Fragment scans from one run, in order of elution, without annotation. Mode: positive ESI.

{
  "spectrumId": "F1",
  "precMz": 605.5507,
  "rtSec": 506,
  "peak_list": {"163.147": 0.01,"250.256": 0.01,"252.270": 0.01,"253.273": 0.01,"264.268": 0.12,"265.273": 0.11,"267.267": 0.01,"282.283": 0.01,"283.281": 0.01,"587.595": 0.04,"605.550": 1.00}
}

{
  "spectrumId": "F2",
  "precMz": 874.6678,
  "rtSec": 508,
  "peak_list": {"184.073": 0.09,"575.499": 0.02,"577.518": 0.03,"601.502": 0.02,"601.533": 0.02,"646.611": 0.02,"786.608": 0.02,"787.602": 0.13,"787.636": 0.03,"815.593": 0.06,"816.706": 0.16,"823.647": 0.01,"839.694": 0.01,"874.659": 1.00}
}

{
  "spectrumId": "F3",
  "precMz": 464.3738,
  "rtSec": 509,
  "peak_list": {"74.098": 0.77,"88.113": 0.16,"149.018": 0.03,"343.017": 0.18,"363.206": 0.10,"381.231": 0.13,"431.101": 0.26,"447.133": 0.12,"464.370": 1.00}
}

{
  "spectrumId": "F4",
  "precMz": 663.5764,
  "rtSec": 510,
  "peak_list": {"161.137": 0.05,"295.217": 0.06,"327.066": 0.09,"369.353": 0.38,"369.380": 0.05,"383.144": 0.11,"439.200": 0.08,"439.221": 0.05,"495.265": 0.44,"551.328": 0.39,"562.400": 0.14,"576.395": 0.06,"607.393": 0.49,"663.568": 1.00}
}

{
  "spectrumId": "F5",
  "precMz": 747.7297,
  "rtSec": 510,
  "peak_list": {"184.078": 0.09,"233.224": 0.04,"262.248": 0.06,"264.272": 0.13,"369.352": 0.10,"370.359": 0.12,"429.369": 0.08,"429.400": 0.03,"612.595": 0.09,"630.618": 1.00,"648.627": 0.24,"687.538": 0.08,"687.625": 0.04,"747.723": 0.44}
}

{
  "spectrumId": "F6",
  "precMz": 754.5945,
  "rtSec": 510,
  "peak_list": {"147.114": 0.03,"229.197": 0.03,"233.224": 0.03,"369.351": 0.63,"385.353": 0.04,"467.407": 0.03,"481.389": 0.07,"481.408": 0.04,"551.520": 0.05,"579.543": 0.04,"613.545": 0.04,"639.570": 0.03,"694.500": 0.06,"754.595": 1.00}
}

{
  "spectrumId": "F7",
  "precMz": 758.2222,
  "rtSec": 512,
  "peak_list": {"147.065": 0.03,"184.073": 0.03,"207.032": 0.02,"221.084": 0.05,"266.999": 0.01,"281.051": 0.22,"295.105": 0.01,"326.965": 0.02,"341.018": 0.11,"355.070": 0.08,"415.036": 0.07,"429.089": 0.12,"503.108": 0.17,"758.221": 1.00}
}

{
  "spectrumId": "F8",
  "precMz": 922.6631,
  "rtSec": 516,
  "peak_list": {"515.410": 0.02,"577.517": 0.07,"589.481": 0.03,"615.497": 0.06,"631.502": 0.01,"654.617": 0.07,"747.611": 0.04,"778.606": 0.19,"835.611": 0.03,"837.682": 0.76,"864.634": 0.01,"871.730": 0.04,"887.724": 0.02,"922.661": 1.00}
}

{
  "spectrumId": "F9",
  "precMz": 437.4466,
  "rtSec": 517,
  "peak_list": {"88.113": 0.89,"102.131": 0.07,"149.023": 1.00,"150.026": 0.27,"167.034": 0.11,"241.118": 0.10,"279.158": 0.09,"280.168": 0.10,"336.193": 0.12,"350.345": 0.25,"367.203": 0.13,"392.287": 0.94,"420.325": 0.17,"437.442": 0.69}
}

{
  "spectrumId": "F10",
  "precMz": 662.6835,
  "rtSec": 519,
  "peak_list": {"88.114": 0.09,"252.267": 0.04,"264.269": 0.39,"278.283": 0.08,"282.277": 0.09,"429.375": 0.04,"440.367": 0.03,"445.370": 0.04,"462.359": 0.06,"626.618": 0.09,"644.634": 1.00,"645.590": 0.03,"645.659": 0.03,"658.617": 0.03}
}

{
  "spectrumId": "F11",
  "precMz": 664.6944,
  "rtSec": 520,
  "peak_list": {"88.113": 0.22,"265.271": 0.11,"377.251": 0.12,"496.268": 0.29,"552.333": 0.29,"577.434": 0.12,"608.393": 0.44,"629.536": 0.69,"646.614": 0.11,"646.641": 0.24,"647.431": 0.20,"647.539": 0.24,"647.666": 0.97,"664.688": 1.00}
}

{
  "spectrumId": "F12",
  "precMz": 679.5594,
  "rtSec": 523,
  "peak_list": {"88.117": 0.03,"205.199": 0.03,"293.214": 0.22,"299.282": 0.04,"311.216": 0.31,"369.351": 0.80,"455.178": 0.13,"511.239": 0.18,"567.314": 0.16,"581.537": 0.12,"597.566": 0.04,"601.563": 0.06,"623.376": 0.21,"679.568": 1.00}
}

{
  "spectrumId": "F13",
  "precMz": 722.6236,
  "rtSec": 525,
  "peak_list": {"59.065": 0.03,"133.096": 0.03,"161.132": 0.04,"287.270": 0.03,"369.353": 1.00,"370.355": 0.07,"453.224": 0.04,"579.359": 0.06,"581.556": 0.08,"687.563": 0.04,"687.589": 0.04,"705.494": 0.34,"705.558": 0.03,"705.587": 0.04}
}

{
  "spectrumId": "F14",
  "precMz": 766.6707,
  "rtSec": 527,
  "peak_list": {"88.113": 0.19,"102.127": 0.01,"579.523": 0.01,"580.539": 0.01,"581.538": 0.03,"625.516": 0.01,"689.509": 0.01,"707.510": 0.01,"766.672": 1.00}
}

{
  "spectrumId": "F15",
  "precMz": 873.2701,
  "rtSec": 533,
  "peak_list": {"59.063": 0.04,"184.072": 0.11,"575.514": 0.03,"599.510": 0.04,"601.511": 0.02,"602.535": 0.02,"786.600": 1.00,"804.576": 0.02,"815.712": 0.04,"851.656": 0.03,"855.731": 0.03,"856.733": 0.02,"866.559": 0.02,"873.266": 0.99}
}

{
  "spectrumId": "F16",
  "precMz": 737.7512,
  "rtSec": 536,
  "peak_list": {"88.113": 0.23,"178.997": 0.01,"264.267": 0.03,"431.280": 0.01,"432.280": 0.02,"579.531": 0.07,"617.528": 0.01,"617.557": 0.02,"632.634": 0.17,"650.641": 0.08,"677.472": 0.02,"702.580": 0.09,"720.520": 0.02,"737.747": 1.00}
}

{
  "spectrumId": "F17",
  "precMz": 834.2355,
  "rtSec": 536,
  "peak_list": {"184.073": 0.03,"221.084": 0.03,"266.997": 0.01,"281.049": 0.04,"282.049": 0.02,"283.048": 0.02,"355.069": 0.10,"356.070": 0.06,"357.068": 0.09,"415.037": 0.01,"429.090": 0.01,"431.086": 0.02,"505.100": 0.02,"834.236": 1.00}
}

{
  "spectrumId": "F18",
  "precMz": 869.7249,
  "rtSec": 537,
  "peak_list": {"184.075": 0.03,"557.469": 0.01,"575.503": 0.06,"589.480": 0.02,"595.469": 0.02,"613.481": 0.11,"769.631": 0.01,"782.567": 0.10,"784.579": 0.04,"786.602": 0.01,"809.525": 0.01,"811.583": 0.01,"851.713": 0.12,"869.717": 1.00}
}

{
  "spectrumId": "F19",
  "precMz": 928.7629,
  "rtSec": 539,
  "peak_list": {"313.271": 0.02,"575.506": 0.31,"577.520": 0.06,"613.478": 0.03,"621.479": 0.02,"637.487": 0.04,"840.610": 0.02,"870.719": 0.02,"875.725": 0.02,"877.728": 0.09,"893.727": 0.07,"910.749": 0.06,"911.756": 0.01,"928.759": 1.00}
}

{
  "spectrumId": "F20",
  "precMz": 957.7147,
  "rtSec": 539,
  "peak_list": {"656.503": 0.02,"701.469": 0.01,"749.571": 0.02,"750.575": 0.02,"751.552": 0.01,"767.575": 0.01,"789.606": 0.01,"790.597": 0.02,"791.577": 0.11,"831.606": 0.11,"870.699": 0.03,"871.644": 0.02,"939.708": 0.07,"957.717": 1.00}
}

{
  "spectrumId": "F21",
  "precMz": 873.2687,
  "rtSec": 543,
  "peak_list": {"59.063": 0.05,"184.072": 0.12,"185.077": 0.02,"579.528": 0.01,"600.504": 0.01,"786.534": 0.02,"786.601": 1.00,"813.422": 0.02,"813.493": 0.02,"838.764": 0.02,"855.733": 0.02,"855.761": 0.02,"856.743": 0.02,"873.268": 0.91}
}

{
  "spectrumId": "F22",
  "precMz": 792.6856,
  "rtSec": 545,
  "peak_list": {"88.114": 0.22,"184.074": 0.03,"310.307": 0.02,"369.360": 0.01,"385.274": 0.02,"575.491": 0.01,"603.536": 0.03,"651.528": 0.02,"651.560": 0.01,"733.546": 0.01,"757.764": 0.01,"774.538": 0.03,"775.559": 0.01,"792.685": 1.00}
}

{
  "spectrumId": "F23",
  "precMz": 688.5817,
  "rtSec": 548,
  "peak_list": {"133.086": 0.08,"215.177": 0.07,"243.208": 0.09,"319.223": 0.13,"369.349": 1.00,"370.350": 0.13,"383.325": 0.20,"384.335": 0.49,"415.240": 0.06,"503.287": 0.19,"628.655": 0.08,"671.457": 0.06,"671.566": 0.17,"671.597": 0.10}
}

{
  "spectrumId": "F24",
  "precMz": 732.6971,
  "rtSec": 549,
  "peak_list": {"88.113": 0.12,"133.085": 0.01,"184.073": 0.02,"369.346": 0.02,"370.355": 0.01,"371.352": 0.01,"411.369": 0.01,"547.312": 0.01,"547.339": 0.01,"697.573": 0.01,"714.711": 0.01,"715.508": 0.01,"715.595": 0.01,"732.695": 1.00}
}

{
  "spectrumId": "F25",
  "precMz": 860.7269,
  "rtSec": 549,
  "peak_list": {"184.075": 0.02,"397.382": 0.45,"429.321": 0.11,"547.470": 0.02,"549.486": 0.06,"563.468": 0.03,"575.504": 0.03,"587.466": 0.11,"589.484": 0.04,"615.499": 0.03,"759.567": 0.09,"825.697": 0.05,"843.706": 0.18,"860.724": 1.00}
}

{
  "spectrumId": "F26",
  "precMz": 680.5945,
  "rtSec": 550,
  "peak_list": {"369.355": 0.46,"383.139": 0.03,"383.329": 0.06,"439.199": 0.08,"495.266": 0.27,"551.331": 0.26,"580.513": 0.10,"607.390": 0.35,"662.590": 0.08,"662.679": 0.02,"663.455": 0.98,"663.539": 0.02,"663.599": 0.05,"680.601": 1.00}
}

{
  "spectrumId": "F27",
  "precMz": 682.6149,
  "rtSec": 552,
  "peak_list": {"88.114": 0.04,"147.115": 0.06,"279.232": 0.08,"367.337": 0.31,"369.352": 1.00,"385.342": 0.03,"496.265": 0.07,"553.349": 0.03,"609.412": 0.04,"647.580": 0.18,"647.612": 0.04,"665.455": 0.33,"665.625": 0.03,"682.615": 0.55}
}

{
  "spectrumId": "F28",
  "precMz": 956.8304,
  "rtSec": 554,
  "peak_list": {"88.113": 0.13,"575.510": 0.15,"577.519": 1.00,"578.524": 0.30,"579.526": 0.37,"603.536": 0.20,"621.488": 0.12,"623.501": 0.15,"639.503": 0.20,"665.512": 0.35,"903.742": 0.46,"905.760": 0.86,"921.753": 0.72,"938.778": 0.41}
}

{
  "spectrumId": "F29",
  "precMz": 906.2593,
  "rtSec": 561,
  "peak_list": {"147.066": 0.01,"207.033": 0.01,"221.084": 0.04,"267.001": 0.01,"281.052": 0.05,"295.104": 0.01,"341.017": 0.07,"355.071": 0.14,"400.987": 0.01,"415.040": 0.01,"429.089": 0.20,"503.108": 0.02,"889.234": 0.01,"906.261": 1.00}
}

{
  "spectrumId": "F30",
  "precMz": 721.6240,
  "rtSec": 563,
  "peak_list": {"59.063": 0.07,"88.114": 0.01,"102.127": 0.01,"103.132": 0.01,"327.294": 0.01,"451.219": 0.05,"579.547": 0.01,"580.536": 0.16,"704.714": 0.02,"719.203": 0.01,"721.625": 1.00}
}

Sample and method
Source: Mus musculus
Health: diabetic
Genotype: db/db
Enos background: +/+
Material: plasma
Study: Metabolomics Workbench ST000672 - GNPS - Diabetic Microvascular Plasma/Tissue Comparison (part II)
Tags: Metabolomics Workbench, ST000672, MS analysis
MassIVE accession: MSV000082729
